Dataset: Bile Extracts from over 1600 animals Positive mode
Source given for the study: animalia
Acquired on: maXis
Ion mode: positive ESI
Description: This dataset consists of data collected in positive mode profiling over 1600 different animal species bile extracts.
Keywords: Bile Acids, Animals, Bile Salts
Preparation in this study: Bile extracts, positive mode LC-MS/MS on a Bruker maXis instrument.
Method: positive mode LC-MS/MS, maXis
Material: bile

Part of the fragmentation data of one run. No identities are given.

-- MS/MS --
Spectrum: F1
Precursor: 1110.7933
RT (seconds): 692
158.9652:30
176.0691:10
226.9527:71
227.9579:7
268.9630:6
270.9741:16
271.9855:6
294.9176:7
294.9438:20
295.9001:6
362.9254:57
363.9312:15
430.8224:6
430.9142:100
431.9179:10
432.9061:8
498.8905:23
499.9050:8
500.9211:7
566.7986:7
566.8832:36
567.9040:6
634.8564:20
635.8655:7
702.8628:17
746.8997:9
770.8598:7
837.6467:6

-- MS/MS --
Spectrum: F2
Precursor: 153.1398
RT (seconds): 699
96.0741:7
98.0879:6
109.0791:6
111.0540:6
111.0804:4
111.0997:8
120.0289:5
125.1113:13
153.1402:100

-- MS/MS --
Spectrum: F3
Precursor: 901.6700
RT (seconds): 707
134.9906:7
158.9523:8
200.9452:9
216.9282:6
226.9504:100
240.0967:6
243.9373:5
270.9303:8
270.9770:13
271.9798:5
294.8976:5
294.9325:8
354.9854:5
358.9248:8
360.8636:5
362.8486:6
362.9213:28
430.8479:5
430.8906:16
498.9007:7
560.2335:6
652.6068:10
776.5877:7
835.6567:5
901.6662:28

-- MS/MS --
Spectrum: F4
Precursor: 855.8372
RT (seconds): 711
158.9255:7
158.9607:24
176.0687:7
200.9514:8
218.8987:6
226.9534:100
227.9240:5
227.9614:12
243.9427:19
258.9995:4
294.9361:9
307.9660:5
311.9152:5
314.9835:5
328.9750:5
362.9209:14
379.9196:15
379.9767:6
380.9488:5
430.9195:15
447.9087:7
448.9268:7

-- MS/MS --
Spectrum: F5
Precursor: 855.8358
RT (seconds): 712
135.0028:5
158.9675:17
176.0569:11
226.9527:100
227.9519:10
228.9621:9
243.0167:8
243.9322:17
244.9822:9
270.9775:10
294.9439:7
312.0416:20
314.9906:8
362.9266:20
379.9221:16
430.9005:12
447.8987:12
514.8840:7

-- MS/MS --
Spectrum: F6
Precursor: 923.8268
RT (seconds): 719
158.9679:25
173.0215:6
188.0467:6
226.9502:100
227.9292:9
243.9403:19
244.9892:6
270.9764:7
281.0196:6
294.9396:10
311.0033:9
312.0394:12
316.0293:6
362.8904:9
362.9260:35
379.9130:9
380.9417:8
430.9019:14
447.9055:29
449.9175:7
474.9721:6
498.8844:11
515.8539:6
515.8996:6
516.9056:6
516.9952:8
566.8770:6
652.8751:6

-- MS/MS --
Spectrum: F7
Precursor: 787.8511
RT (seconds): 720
107.9697:9
135.0047:18
158.9709:19
174.9569:7
175.9490:5
176.0690:7
184.0366:9
184.0760:49
200.9558:15
226.9499:100
242.9228:8
242.9478:5
243.9375:21
244.9803:10
269.9185:5
270.9746:13
298.9648:5
311.0100:9
311.9218:11
312.0429:8
362.9231:19
379.9216:17
511.8732:7
514.8847:5

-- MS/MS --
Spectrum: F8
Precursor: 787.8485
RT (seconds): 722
158.9671:23
174.9602:4
176.0734:4
184.0710:35
185.0801:6
200.9503:12
226.9523:100
228.9253:5
228.9576:5
242.9522:6
243.9434:34
270.9794:6
294.8799:4
294.9400:10
310.9153:5
311.9339:7
312.0302:7
362.9234:5
379.8663:5
379.9108:4
381.0815:4
430.9171:6
446.8853:4
447.9076:8
722.8050:5
726.4722:5

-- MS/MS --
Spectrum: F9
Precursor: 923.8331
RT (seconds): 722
158.9604:9
162.0105:4
176.0627:7
200.9441:6
226.9533:100
227.0267:4
227.9592:8
243.9426:17
270.9830:12
294.9393:12
311.9053:6
312.0452:8
312.9435:5
362.9180:18
379.9131:7
381.9539:5
430.9168:12
438.1860:6
447.9002:12
498.8754:4
515.8370:6
515.8912:6
515.9274:5
675.8692:4

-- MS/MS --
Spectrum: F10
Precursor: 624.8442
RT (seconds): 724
134.9967:4
158.9680:11
200.9544:9
216.9284:12
226.9534:27
270.9752:5
340.3524:3
393.9651:4
433.9975:4
477.9395:3
477.9857:7
540.0102:9
541.0011:6
558.9969:4
560.2550:5
621.9139:7
622.0316:100
623.0300:14

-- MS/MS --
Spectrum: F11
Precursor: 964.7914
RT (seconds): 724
135.0014:8
158.9619:21
200.9544:11
216.9292:16
218.9290:5
226.9529:100
243.9373:9
270.9718:10
283.9762:5
284.9108:5
294.9339:9
296.9492:7
336.9360:7
352.8845:12
355.0031:7
362.9243:20
379.9171:9
420.8857:15
422.8851:7
430.9228:16
472.9037:6
488.8719:8
489.8855:5
498.9003:7
540.9026:5
556.8810:7
672.8629:5
835.6665:9

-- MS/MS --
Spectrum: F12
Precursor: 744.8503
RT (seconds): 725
135.0054:24
158.9648:10
200.9530:100
226.9017:6
226.9517:45
243.9382:8
268.9474:4
269.9940:6
270.9770:44
271.9776:5
272.0572:4
336.9280:34
337.9291:4
378.8929:4
404.9140:12
415.1034:4
472.9034:4
544.2674:4

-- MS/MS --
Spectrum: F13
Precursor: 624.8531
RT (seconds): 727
158.9585:16
161.0203:3
200.9510:20
216.9261:25
218.9174:5
226.9540:26
243.9376:3
245.9451:4
247.9145:3
311.2853:5
336.9456:4
352.9537:3
373.9611:4
475.9880:6
477.9824:5
478.9942:4
540.0043:18
558.0276:3
621.9066:8
622.0286:100
623.0392:15

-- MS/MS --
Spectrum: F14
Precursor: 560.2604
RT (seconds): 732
158.9682:7
169.9900:5
200.9563:5
216.9227:7
218.8765:2
218.9220:6
221.9213:7
226.9124:3
226.9545:11
227.9676:2
271.8903:3
289.9048:14
357.1471:2
558.2192:6
558.2534:6
560.2579:100

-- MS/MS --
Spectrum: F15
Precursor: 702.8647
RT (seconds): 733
158.9646:21
184.0741:58
226.9508:100
227.9519:4
294.9307:3
362.9257:10
430.9134:6

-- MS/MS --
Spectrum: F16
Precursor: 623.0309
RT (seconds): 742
204.9770:7
280.8886:6
287.9455:6
289.9345:17
289.9864:6
290.9232:12
291.9164:6
309.9558:6
311.9478:8
329.9524:6
331.9380:13
349.9502:7
351.9527:13
353.9500:6
373.9455:6
393.9670:28
413.9766:15
415.9699:20
455.9871:16
457.9775:7
475.9951:24
477.9117:9
477.9904:55
540.0070:100
541.0012:12
557.9169:7
558.0137:45
623.0285:94

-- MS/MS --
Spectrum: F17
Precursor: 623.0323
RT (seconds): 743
250.9170:6
274.9332:6
287.9509:9
289.9492:8
290.9241:7
291.9452:6
292.9143:6
331.9370:10
333.9406:6
351.9582:12
353.9425:9
391.9716:7
393.9325:6
393.9714:28
395.9609:9
413.9872:8
415.9744:24
455.9872:25
457.9881:12
475.9893:34
477.9858:50
478.9979:7
539.8794:5
539.9987:100
540.9863:13
557.9185:10
558.0166:33
623.0298:94

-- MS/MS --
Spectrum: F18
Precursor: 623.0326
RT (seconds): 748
204.9788:6
269.9326:7
289.9438:8
291.9356:5
292.9240:6
311.9511:5
331.9562:18
332.9453:5
351.9609:8
353.9540:5
373.9676:6
391.9726:8
393.9695:24
395.9644:5
411.9887:4
413.9762:17
414.9618:4
415.9704:15
455.9868:22
457.9788:7
475.9917:28
477.9866:52
478.9878:6
540.0055:100
541.0080:14
558.0180:33
559.0134:7
623.0350:98

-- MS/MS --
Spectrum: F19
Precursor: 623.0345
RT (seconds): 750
125.9932:4
269.9392:4
287.9459:7
289.9495:6
311.9475:4
331.9511:12
349.9551:4
351.9598:8
352.9558:4
353.9636:5
393.9734:20
395.9626:4
413.9765:11
414.9700:4
415.9652:15
416.9600:5
455.9835:16
457.9822:8
475.9902:21
477.9901:38
478.9717:6
495.9983:4
540.0059:97
541.0190:13
558.0163:34
623.0338:100

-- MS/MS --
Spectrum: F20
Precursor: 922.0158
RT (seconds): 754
157.1001:5
172.1002:5
258.9295:6
301.1444:7
337.2588:7
622.0193:10
772.5382:7
843.2690:5
922.0158:100

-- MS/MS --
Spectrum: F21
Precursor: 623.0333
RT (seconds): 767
125.9950:7
204.9726:4
245.9346:5
269.9380:4
287.9497:6
289.9458:8
290.9225:4
291.9402:4
292.9237:4
311.9414:4
331.9526:12
349.9662:4
351.9620:9
373.9621:5
393.9700:25
411.9823:4
413.9733:16
415.9724:18
455.9875:22
457.9818:9
475.9961:22
477.9909:44
478.9788:4
540.0069:100
541.0070:11
558.0157:38
559.0183:4
623.0314:92

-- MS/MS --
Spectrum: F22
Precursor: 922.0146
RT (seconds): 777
135.0064:4
138.0801:3
301.1408:8
789.9771:3
922.0145:100

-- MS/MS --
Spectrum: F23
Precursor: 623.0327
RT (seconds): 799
125.9945:6
269.9359:4
287.9482:5
289.9451:7
290.9294:4
291.9390:5
311.9433:4
329.9580:5
331.9527:14
333.9512:4
351.9579:9
352.9460:4
353.9575:5
373.9648:4
393.9723:25
395.9717:5
413.9760:14
415.9720:13
455.9846:18
457.9799:7
475.9946:28
477.9908:39
478.9854:6
540.0068:100
541.0120:11
558.0169:31
559.0192:3
623.0312:90

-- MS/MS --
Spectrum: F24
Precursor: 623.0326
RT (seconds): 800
125.9929:5
269.9399:4
287.9482:5
289.9435:7
290.9261:4
291.9402:5
309.9533:4
329.9582:5
331.9536:12
333.9476:5
351.9619:9
353.9526:5
373.9603:4
393.9702:23
395.9620:6
413.9778:15
415.9706:14
416.9655:4
455.9901:22
457.9901:7
475.9933:24
477.9902:39
478.9782:5
540.0052:100
541.0074:11
558.0157:32
559.0195:4
623.0325:90

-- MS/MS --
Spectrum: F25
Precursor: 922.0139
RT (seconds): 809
301.1379:4
677.9606:4
677.9956:6
769.2658:4
789.9932:6
922.0103:100

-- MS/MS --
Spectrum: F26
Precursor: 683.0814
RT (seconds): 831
125.9957:4
264.8916:4
301.0961:4
540.0152:11
557.9906:5
621.8130:4
621.9340:10
622.0289:100
623.0419:12
624.0203:4

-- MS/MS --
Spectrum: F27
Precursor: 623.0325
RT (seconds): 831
125.9949:5
204.9770:5
269.9397:5
289.9439:7
290.9235:4
291.9384:5
311.9490:4
329.9629:4
331.9525:11
333.9511:3
351.9611:8
352.9473:5
373.9618:6
393.9717:26
395.9648:4
413.9767:14
415.9738:14
416.9601:4
455.9861:21
457.9796:6
475.9939:22
477.9908:38
478.9897:7
540.0067:100
541.0109:13
558.0168:37
559.0262:5
623.0328:95

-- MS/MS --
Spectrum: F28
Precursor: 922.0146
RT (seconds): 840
565.8888:3
643.9970:3
789.9648:4
922.0136:100
